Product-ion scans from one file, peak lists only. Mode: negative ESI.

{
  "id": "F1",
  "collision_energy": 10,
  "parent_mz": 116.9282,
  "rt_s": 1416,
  "mz": [73.0292, 99.9254, 116.9281],
  "intensity": [1, 1, 100]
}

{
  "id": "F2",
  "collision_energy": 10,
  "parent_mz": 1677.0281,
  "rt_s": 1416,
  "mz": [112.9854, 566.3458, 567.3489, 634.3326, 635.3366],
  "intensity": [100, 10, 3, 29, 9]
}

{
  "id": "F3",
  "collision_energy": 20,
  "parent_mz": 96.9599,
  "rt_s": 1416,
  "mz": [79.9571, 96.9598],
  "intensity": [2, 100]
}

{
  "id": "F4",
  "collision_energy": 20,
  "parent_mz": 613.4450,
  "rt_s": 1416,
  "mz": [92.9286, 112.9861, 116.9291, 117.9291, 295.2283, 296.2314, 317.2102, 318.2135, 329.2489, 478.2939, 480.2988, 481.2985, 554.3252, 613.4452],
  "intensity": [3, 3, 8, 3, 59, 6, 33, 4, 8, 5, 3, 2, 20, 100]
}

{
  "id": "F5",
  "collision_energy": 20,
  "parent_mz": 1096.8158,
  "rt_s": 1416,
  "mz": [311.2219, 312.2254],
  "intensity": [100, 10]
}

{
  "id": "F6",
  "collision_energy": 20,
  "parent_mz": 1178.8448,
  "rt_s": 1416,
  "mz": [281.2485, 478.2934, 479.2969],
  "intensity": [20, 100, 13]
}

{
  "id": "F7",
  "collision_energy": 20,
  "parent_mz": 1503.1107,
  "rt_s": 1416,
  "mz": [279.2329, 685.5278, 686.5316, 742.5382, 745.5479],
  "intensity": [7, 100, 22, 9, 4]
}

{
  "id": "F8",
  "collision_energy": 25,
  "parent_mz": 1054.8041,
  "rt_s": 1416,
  "mz": [171.1033, 255.2337, 277.2181, 281.2493, 282.2527, 295.2285, 296.2317],
  "intensity": [6, 14, 14, 47, 4, 100, 9]
}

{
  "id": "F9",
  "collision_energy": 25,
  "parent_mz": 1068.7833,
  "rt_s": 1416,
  "mz": [279.2328, 293.2120, 311.2224, 312.2259],
  "intensity": [3, 4, 100, 10]
}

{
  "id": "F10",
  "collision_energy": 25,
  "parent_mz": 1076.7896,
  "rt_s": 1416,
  "mz": [171.1041, 277.2186, 279.2342, 280.2377, 295.2291, 296.2327],
  "intensity": [5, 10, 57, 6, 100, 10]
}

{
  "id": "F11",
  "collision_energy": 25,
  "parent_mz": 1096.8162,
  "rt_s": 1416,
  "mz": [293.2115, 311.2219, 312.2253],
  "intensity": [3, 100, 10]
}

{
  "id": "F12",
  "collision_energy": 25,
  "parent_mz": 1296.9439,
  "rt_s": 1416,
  "mz": [168.0426, 255.2321, 279.2328, 281.2483, 480.3085, 506.3247, 507.3289, 715.5747, 716.5784],
  "intensity": [6, 3, 3, 24, 5, 52, 8, 100, 25]
}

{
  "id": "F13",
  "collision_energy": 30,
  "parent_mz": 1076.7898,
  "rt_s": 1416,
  "mz": [171.1041, 195.1404, 277.2185, 279.2341, 280.2377, 295.2291, 296.2326],
  "intensity": [14, 4, 29, 88, 8, 100, 10]
}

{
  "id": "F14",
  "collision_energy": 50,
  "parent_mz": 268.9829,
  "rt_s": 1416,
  "mz": [68.9957, 79.9572, 96.9599, 118.9927, 126.9051, 173.0925, 187.1124, 188.1159, 211.0396],
  "intensity": [8, 8, 5, 29, 100, 5, 3, 5, 8]
}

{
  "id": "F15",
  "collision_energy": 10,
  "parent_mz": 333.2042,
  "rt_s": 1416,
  "mz": [332.2673, 333.2041],
  "intensity": [1, 100]
}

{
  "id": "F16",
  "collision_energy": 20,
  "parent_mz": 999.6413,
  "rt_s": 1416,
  "mz": [281.2492, 478.2939, 479.2975],
  "intensity": [24, 100, 11]
}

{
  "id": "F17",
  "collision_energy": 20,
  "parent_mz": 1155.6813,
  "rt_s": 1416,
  "mz": [112.9862, 506.3252],
  "intensity": [100, 9]
}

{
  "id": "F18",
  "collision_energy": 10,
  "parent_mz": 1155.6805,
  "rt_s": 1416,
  "mz": [112.9856, 566.3454, 634.3324],
  "intensity": [100, 6, 14]
}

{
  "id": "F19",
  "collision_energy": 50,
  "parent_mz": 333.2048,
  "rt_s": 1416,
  "mz": [195.1003, 203.1054, 209.1159, 217.1210, 223.1316, 231.1366, 237.1860, 243.1368, 257.1523, 259.1679, 263.2016, 265.2173, 266.2207, 283.1679, 285.1835, 286.1870, 287.1993, 333.2046],
  "intensity": [4, 8, 5, 5, 15, 5, 5, 5, 10, 6, 5, 100, 14, 17, 47, 7, 9, 21]
}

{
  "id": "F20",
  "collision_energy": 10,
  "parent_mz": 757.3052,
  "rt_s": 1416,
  "mz": [279.2327, 367.1582, 757.3043],
  "intensity": [1, 1, 100]
}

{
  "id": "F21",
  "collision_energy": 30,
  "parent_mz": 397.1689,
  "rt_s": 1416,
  "mz": [96.9602, 379.2848, 397.1687],
  "intensity": [25, 1, 100]
}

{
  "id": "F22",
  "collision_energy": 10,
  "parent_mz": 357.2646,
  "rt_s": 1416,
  "mz": [297.2433, 357.2641],
  "intensity": [5, 100]
}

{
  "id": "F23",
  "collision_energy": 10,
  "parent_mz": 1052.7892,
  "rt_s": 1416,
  "mz": [295.2271, 296.2307, 742.5375],
  "intensity": [100, 7, 10]
}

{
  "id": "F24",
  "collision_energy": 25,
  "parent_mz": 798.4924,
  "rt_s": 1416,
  "mz": [127.1131, 134.0376, 168.0433, 233.1549, 277.1447, 278.1481, 281.2488],
  "intensity": [4, 8, 4, 5, 100, 10, 7]
}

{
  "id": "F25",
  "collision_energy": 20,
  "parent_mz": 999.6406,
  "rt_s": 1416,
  "mz": [281.2480, 478.2929, 479.2963],
  "intensity": [24, 100, 12]
}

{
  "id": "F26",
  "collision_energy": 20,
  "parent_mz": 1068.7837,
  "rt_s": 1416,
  "mz": [279.2335, 311.2232, 312.2267],
  "intensity": [4, 100, 10]
}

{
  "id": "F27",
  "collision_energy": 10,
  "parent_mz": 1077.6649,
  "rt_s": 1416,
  "mz": [506.3248, 507.3281, 556.3170, 557.3204],
  "intensity": [25, 3, 100, 16]
}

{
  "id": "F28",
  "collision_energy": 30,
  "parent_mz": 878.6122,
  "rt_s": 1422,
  "mz": [59.0144, 281.2488, 282.2522, 297.2437, 298.2472, 315.2543, 357.2647, 506.3249],
  "intensity": [6, 34, 3, 100, 10, 12, 21, 5]
}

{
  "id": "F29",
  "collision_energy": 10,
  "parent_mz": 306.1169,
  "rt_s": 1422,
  "mz": [305.2127, 305.2484, 306.1167, 306.2517],
  "intensity": [1, 3, 100, 1]
}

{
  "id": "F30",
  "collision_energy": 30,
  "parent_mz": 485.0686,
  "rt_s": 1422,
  "mz": [224.0617, 225.0701, 228.9825, 230.9782, 240.9989, 248.9886, 259.0095, 268.9940, 289.0000, 307.0105, 309.0062, 310.0067, 327.0166, 347.0216, 367.0279, 368.0288, 387.0341, 388.0351],
  "intensity": [100, 16, 26, 64, 20, 28, 12, 15, 57, 33, 83, 12, 29, 14, 95, 15, 84, 14]
}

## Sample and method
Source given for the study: Homo sapiens
Title: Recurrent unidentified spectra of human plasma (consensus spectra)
